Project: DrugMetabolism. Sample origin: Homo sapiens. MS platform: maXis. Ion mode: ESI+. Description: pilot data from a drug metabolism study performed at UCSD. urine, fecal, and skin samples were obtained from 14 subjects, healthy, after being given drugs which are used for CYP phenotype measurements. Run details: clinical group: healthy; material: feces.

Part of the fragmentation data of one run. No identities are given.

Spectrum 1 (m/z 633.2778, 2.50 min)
strong (>30%): 633.2820
medium (5-30%): 631.2591 630.2633 630.2040 616.2853 615.2634 612.6859 317.1177 317.0647 274.1461

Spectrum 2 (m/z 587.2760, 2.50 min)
strong (>30%): 587.2721
medium (5-30%): 585.2324 585.2061 570.2643 569.2645 449.2286 386.1557 337.1085 327.1303 236.0848

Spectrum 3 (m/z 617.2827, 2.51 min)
strong (>30%): 617.2828
medium (5-30%): 614.2239 600.2711 599.2703 540.0042 477.9864 351.9677 331.9554
weak (<5%): 558.0281 393.9711

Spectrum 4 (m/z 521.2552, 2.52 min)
strong (>30%): 521.2531
medium (5-30%): 519.2103 519.1682 518.2422 518.2153 505.1471 461.2493 459.2880 447.6931 308.1151

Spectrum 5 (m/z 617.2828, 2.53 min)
strong (>30%): 617.2792
medium (5-30%): 600.2765 599.2699 558.0172 540.0121 477.9905 455.9831
weak (<5%): 615.2464 337.1045 331.9526

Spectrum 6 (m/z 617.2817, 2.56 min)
strong (>30%): 617.2824
medium (5-30%): 615.2612 599.2771 558.0250 540.0040
weak (<5%): 601.2796 600.2642 477.9903 413.9770 331.9522

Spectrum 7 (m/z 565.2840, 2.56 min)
strong (>30%): 565.2839
medium (5-30%): 563.2441 563.1559 562.2685 337.1028
weak (<5%): 563.3201 562.2315 391.1015 338.1013 249.0773

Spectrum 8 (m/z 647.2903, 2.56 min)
strong (>30%): 647.2953 337.1037
medium (5-30%): 645.3291 645.2177 645.0128 644.0181 630.2820 629.2726 426.1821 338.1153

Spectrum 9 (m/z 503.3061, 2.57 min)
strong (>30%): 503.3101 501.2411 133.0833 89.0564
medium (5-30%): 500.2729 459.2840 415.2478 221.1366 177.1085 131.0688

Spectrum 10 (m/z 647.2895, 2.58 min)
strong (>30%): 647.2894 337.1049
medium (5-30%): 645.3228 645.2065 644.0014 629.2792 465.1507 347.1561 338.1058 303.1077

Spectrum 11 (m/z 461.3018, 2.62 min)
strong (>30%): 461.3026
medium (5-30%): 459.2617 459.2203 459.1742 458.2499 415.2930 229.1306 214.1171
weak (<5%): 395.6865 270.0908

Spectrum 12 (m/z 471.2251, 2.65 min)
strong (>30%): 471.2245
medium (5-30%): 315.1239 297.1120
weak (<5%): 468.2063 316.1309 291.0939 255.1027 247.1269 195.0778 157.1047

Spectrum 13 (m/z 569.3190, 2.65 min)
strong (>30%): 569.3142
medium (5-30%): 567.2587 567.2042 566.7083 566.2639 486.2040 343.1225 338.1219 301.1265 267.1494

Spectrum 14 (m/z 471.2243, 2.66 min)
strong (>30%): 471.2241
medium (5-30%): 469.2774 469.2093 468.1988 321.1404 315.1197 297.1121 255.1038 235.1518
weak (<5%): 325.1321

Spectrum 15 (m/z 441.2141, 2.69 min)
strong (>30%): 441.2148
medium (5-30%): 439.1978 439.1409 397.1727 343.1228 264.2516 225.0819 192.1008 131.1248 125.0240

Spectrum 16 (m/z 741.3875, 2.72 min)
strong (>30%): 741.3849
weak (<5%): 739.2633 738.2712 721.3574 703.2916 701.5130 668.7955 568.1907 567.9966 478.1378

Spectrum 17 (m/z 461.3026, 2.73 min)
strong (>30%): 461.3005
medium (5-30%): 459.1698 442.1936 415.2985 403.1472
weak (<5%): 459.2887 459.2145 458.2183 451.7021 261.0763

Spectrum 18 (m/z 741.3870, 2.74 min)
strong (>30%): 741.3846
medium (5-30%): 739.3479 739.3004 739.2324 679.4116 621.2303 590.2033 583.7645 426.1812 342.1718

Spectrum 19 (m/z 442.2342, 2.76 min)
strong (>30%): 442.2318 318.1574 317.1497
medium (5-30%): 440.2115 306.0517 299.1333 289.1305 288.1277 282.1238 180.1021

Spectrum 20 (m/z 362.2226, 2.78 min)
strong (>30%): 318.2982 210.1083 168.1035 155.0955 133.0833 124.0785 102.0635 89.0554 87.0399 85.0974

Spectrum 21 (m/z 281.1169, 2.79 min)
strong (>30%): 268.0960 133.0628 107.0451
medium (5-30%): 265.1080 261.0716 223.0782 188.1150 177.0059 147.0767 95.0433

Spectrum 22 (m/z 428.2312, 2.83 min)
strong (>30%): 428.2331
medium (5-30%): 426.2282 180.1006
weak (<5%): 411.1524 410.2424 307.1153 248.0796 210.1185 148.0021 144.0800

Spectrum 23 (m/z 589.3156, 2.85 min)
strong (>30%): 589.3149
medium (5-30%): 587.3406 587.2415 587.1989 586.8002 586.3080 586.1902 558.0207 305.1867 180.0972

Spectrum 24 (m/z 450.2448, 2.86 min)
strong (>30%): 450.2461
medium (5-30%): 448.2274 447.7371 447.6898 447.2368 430.1820 339.2238 188.1013 133.0876 130.0828

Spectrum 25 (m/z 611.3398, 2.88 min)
strong (>30%): 609.3363 609.2293 608.3169 421.1833 345.1828 335.1967 303.1692 133.0824 116.0655 97.0202

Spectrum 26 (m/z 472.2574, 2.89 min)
strong (>30%): 472.2580
medium (5-30%): 469.7492 469.2372 89.0550
weak (<5%): 470.7395 461.7663 340.1662 325.1355 276.0441 199.1035

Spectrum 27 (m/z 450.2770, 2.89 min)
strong (>30%): 448.2362 448.1914 227.0481 199.1217 177.1113 166.0844 155.1072 146.0921 133.0821 102.0601

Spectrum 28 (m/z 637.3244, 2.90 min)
strong (>30%): 637.3227
medium (5-30%): 635.3112 634.3496 633.8386 512.2355 470.2587 469.2560 345.1771 344.1740 343.1636

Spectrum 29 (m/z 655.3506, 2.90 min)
strong (>30%): 655.3517
medium (5-30%): 653.3246 652.8519 652.3553 652.2781 338.1092 337.1082 305.1607 180.1019 133.0826

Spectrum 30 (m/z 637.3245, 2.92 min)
strong (>30%): 637.3220
medium (5-30%): 635.2827 634.3401 513.2411 512.2414 469.2564 345.1785 344.1738 343.1700 180.1004
